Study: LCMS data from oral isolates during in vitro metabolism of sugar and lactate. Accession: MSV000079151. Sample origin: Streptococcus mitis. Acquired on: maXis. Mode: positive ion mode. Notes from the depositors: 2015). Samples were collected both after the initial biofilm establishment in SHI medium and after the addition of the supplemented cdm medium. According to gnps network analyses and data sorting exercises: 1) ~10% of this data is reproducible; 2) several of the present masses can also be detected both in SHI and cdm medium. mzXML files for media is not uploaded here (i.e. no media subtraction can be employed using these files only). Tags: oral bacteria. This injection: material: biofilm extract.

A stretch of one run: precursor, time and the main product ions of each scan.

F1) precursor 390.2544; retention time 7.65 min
mass | Relative
----- | -----
121.0179 | 39.84
124.0115 | 51.24
162.9941 | 32.52
177.0883 | 33.34
214.1322 | 61.80
230.0526 | 49.60
230.1548 | 36.58
293.9012 | 38.22
299.0964 | 30.90
299.9747 | 40.66
306.9536 | 35.78
308.9898 | 50.40
313.9669 | 48.80
324.9330 | 36.58
325.9383 | 59.36
342.0093 | 43.10
342.1713 | 42.28
348.9934 | 43.10
349.1051 | 57.72
349.9460 | 36.58
350.9482 | 32.52
350.9929 | 100.00
353.2037 | 48.80
356.2023 | 42.28
360.0244 | 48.80
360.9999 | 73.16
368.9271 | 38.22
369.0112 | 47.96
372.2334 | 46.36
388.1860 | 31.70
388.2722 | 53.68

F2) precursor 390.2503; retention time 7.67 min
mass | Relative
----- | -----
125.9897 | 43.58
136.9196 | 47.01
171.0129 | 43.58
178.9178 | 52.13
186.0066 | 46.14
194.0002 | 36.75
196.9134 | 42.72
200.2057 | 39.31
201.0824 | 43.58
212.1525 | 43.58
214.1254 | 100.00
217.9545 | 41.02
221.1008 | 39.31
222.9453 | 43.58
232.1221 | 46.14
252.1864 | 47.01
254.9245 | 45.28
254.9944 | 40.15
259.0016 | 41.88
304.9208 | 49.55
308.0985 | 53.81
310.9066 | 50.41
313.2269 | 47.87
319.9906 | 41.88
326.2763 | 45.28
330.8651 | 40.15
332.0571 | 46.14
340.6638 | 53.81
345.2450 | 46.14
346.9370 | 36.75
349.0086 | 43.58
350.8961 | 46.14
354.3980 | 59.80
357.9362 | 58.94
360.2442 | 43.58
388.2724 | 40.15

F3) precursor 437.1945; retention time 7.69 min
mass | Relative
----- | -----
149.0322 | 7.01
154.9772 | 9.95
167.9892 | 6.52
182.9737 | 7.34
194.1167 | 7.83
198.9686 | 8.81
199.0753 | 6.04
215.0000 | 7.67
225.9090 | 7.34
234.0699 | 6.36
263.0789 | 9.14
279.0276 | 11.25
282.9375 | 9.95
283.9192 | 8.00
296.1953 | 11.09
299.8509 | 9.30
307.2503 | 9.79
307.9100 | 11.58
310.0054 | 8.32
323.0991 | 6.04
331.2200 | 10.60
336.3833 | 7.34
346.9890 | 6.36
352.9160 | 6.20
359.9271 | 6.04
372.9367 | 11.74
381.8716 | 7.18
388.2372 | 6.52
388.8257 | 6.85
390.7471 | 7.34
395.9811 | 10.77
397.1463 | 11.09
410.3908 | 8.15
413.4688 | 6.36
421.9822 | 6.04
437.1942 | 100.00

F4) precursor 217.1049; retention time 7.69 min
mass | Relative
----- | -----
100.9884 | 9.74
111.1123 | 5.11
117.9982 | 8.91
128.9829 | 5.44
132.0066 | 7.43
133.9297 | 4.95
155.0218 | 12.21
157.0180 | 8.58
158.9693 | 6.93
172.9521 | 7.26
183.0033 | 9.74
186.9225 | 8.58
188.1299 | 8.25
200.2001 | 9.57
214.9125 | 5.61
217.1023 | 100.00

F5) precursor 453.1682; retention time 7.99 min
mass | Relative
----- | -----
181.1531 | 8.89
216.9363 | 4.18
230.9503 | 6.40
231.0139 | 6.67
242.0969 | 4.32
248.9166 | 6.40
266.9474 | 5.10
268.2595 | 7.58
269.1501 | 7.58
276.8379 | 3.53
284.1642 | 5.36
289.9198 | 4.97
291.9702 | 5.62
301.0895 | 8.63
307.9974 | 8.76
313.2060 | 4.97
320.9385 | 3.53
327.9143 | 4.32
337.0444 | 6.93
338.9874 | 4.71
339.6619 | 7.71
341.2299 | 7.06
342.2380 | 4.97
350.8144 | 7.19
359.2442 | 5.23
360.2369 | 4.05
367.1369 | 6.93
382.8564 | 8.37
394.0628 | 7.32
402.8423 | 5.23
402.9022 | 5.36
417.5053 | 6.40
435.3448 | 7.06
438.3189 | 6.40
450.9081 | 3.14
453.1682 | 100.00

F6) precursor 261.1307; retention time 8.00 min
mass | Relative
----- | -----
100.9905 | 8.84
101.9448 | 8.51
107.0865 | 10.15
128.9897 | 9.00
133.0629 | 9.00
137.0805 | 9.17
145.0911 | 10.64
146.0636 | 8.35
146.9959 | 5.40
152.0553 | 6.71
171.1197 | 8.67
175.0708 | 11.29
179.9604 | 6.71
182.9764 | 7.86
193.0784 | 4.91
198.9519 | 10.64
200.0369 | 6.55
203.1395 | 16.86
204.1335 | 5.56
219.0932 | 8.84
228.1070 | 11.46
234.9416 | 5.08
237.8915 | 7.04
238.0328 | 6.22
239.0440 | 12.27
239.9526 | 7.69
243.2130 | 7.86
247.0769 | 7.20
261.1291 | 100.00

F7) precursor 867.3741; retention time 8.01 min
mass | Relative
----- | -----
437.1961 | 5.83
453.1663 | 100.00
454.1698 | 34.01
455.1707 | 13.55
711.9531 | 3.54

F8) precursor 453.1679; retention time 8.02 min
mass | Relative
----- | -----
126.9903 | 17.21
161.0892 | 7.67
232.9690 | 17.91
262.2082 | 13.26
280.0359 | 23.72
281.0226 | 16.52
282.0244 | 9.53
283.0883 | 10.47
300.0303 | 10.70
300.0751 | 11.16
301.0584 | 11.63
319.0943 | 15.34
353.9151 | 7.21
358.9952 | 11.16
364.0470 | 12.32
386.1345 | 12.56
392.3973 | 11.40
393.1310 | 10.70
410.0483 | 7.67
412.1507 | 9.30
412.8136 | 8.61
413.0320 | 13.49
416.4934 | 16.05
417.2126 | 8.37
429.9839 | 5.35
450.2603 | 11.16
453.1676 | 100.00

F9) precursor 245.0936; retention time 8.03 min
mass | Relative
----- | -----
91.0574 | 13.95
105.0322 | 15.43
107.0840 | 21.57
110.9764 | 12.26
114.0326 | 15.22
128.0714 | 11.63
131.0047 | 12.89
131.0320 | 13.53
135.0823 | 22.20
140.9829 | 12.68
145.1007 | 12.68
146.9983 | 14.79
147.0369 | 11.84
154.0422 | 16.06
154.0592 | 12.05
155.0048 | 11.63
157.0330 | 14.59
158.9969 | 12.48
160.0453 | 46.29
160.1131 | 13.53
169.0526 | 100.00
169.1365 | 13.32
171.1301 | 12.05
178.0552 | 51.56
185.0133 | 11.63
191.0306 | 13.11
191.1749 | 12.26
193.0894 | 17.33
203.1386 | 21.57
204.1745 | 13.53
219.0255 | 12.26
227.0811 | 27.27
233.0450 | 13.11
235.8546 | 11.63
236.0854 | 53.47
245.0909 | 27.91

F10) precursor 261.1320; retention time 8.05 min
mass | Relative
----- | -----
113.0041 | 9.96
116.9305 | 8.49
135.0827 | 20.30
151.0335 | 8.67
158.9316 | 9.04
167.0515 | 10.52
170.9973 | 11.25
175.9171 | 9.22
178.9658 | 8.12
182.9413 | 13.10
183.9603 | 14.21
202.1705 | 11.44
203.1390 | 37.28
204.0709 | 6.82
211.0784 | 8.30
217.8634 | 8.30
217.9516 | 6.27
220.0545 | 7.38
220.9382 | 8.67
221.1511 | 6.27
222.1755 | 20.48
228.0948 | 10.70
232.9416 | 9.96
237.0970 | 11.07
238.0326 | 7.56
248.9855 | 9.59
258.0768 | 8.49
259.0753 | 7.75
261.1292 | 100.00

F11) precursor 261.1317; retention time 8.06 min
mass | Relative
----- | -----
135.0745 | 9.70
148.9690 | 10.05
149.0953 | 7.41
158.9341 | 13.57
177.9384 | 8.64
177.9820 | 6.52
178.9951 | 7.76
179.9682 | 5.64
183.1298 | 10.05
196.9050 | 6.70
199.9664 | 6.70
200.8821 | 6.52
200.9470 | 12.88
203.1390 | 8.82
218.0897 | 7.06
219.0931 | 12.17
222.1828 | 10.05
231.1983 | 7.23
235.8820 | 11.82
235.9859 | 10.41
237.0173 | 7.76
237.0909 | 9.70
238.0265 | 10.76
249.1709 | 8.82
255.0484 | 7.76
257.2430 | 11.82
259.0753 | 8.82
259.1586 | 6.52
261.1306 | 100.00

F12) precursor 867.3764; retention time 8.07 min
mass | Relative
----- | -----
219.1049 | 8.49
245.1129 | 7.07
413.8613 | 5.98
437.2163 | 8.81
438.1895 | 5.03
452.3162 | 7.23
453.1654 | 100.00
454.0533 | 5.66
454.1725 | 11.95
455.1590 | 12.89
456.1747 | 7.23
528.8530 | 8.02
545.8484 | 5.35
566.1628 | 6.76
583.0073 | 5.50
638.7691 | 7.07
645.0165 | 5.50
662.4956 | 8.49
680.6289 | 5.03
682.6502 | 4.87
695.3287 | 5.66
702.0464 | 6.45
708.1290 | 5.35
721.4417 | 5.66
723.8492 | 5.50
726.8831 | 7.55
733.7997 | 5.82
751.3875 | 8.49
752.2825 | 6.92
783.0055 | 5.03
788.7465 | 8.33
795.7711 | 6.60
800.8376 | 5.50
804.7905 | 6.13
822.3425 | 7.23
834.5897 | 10.22
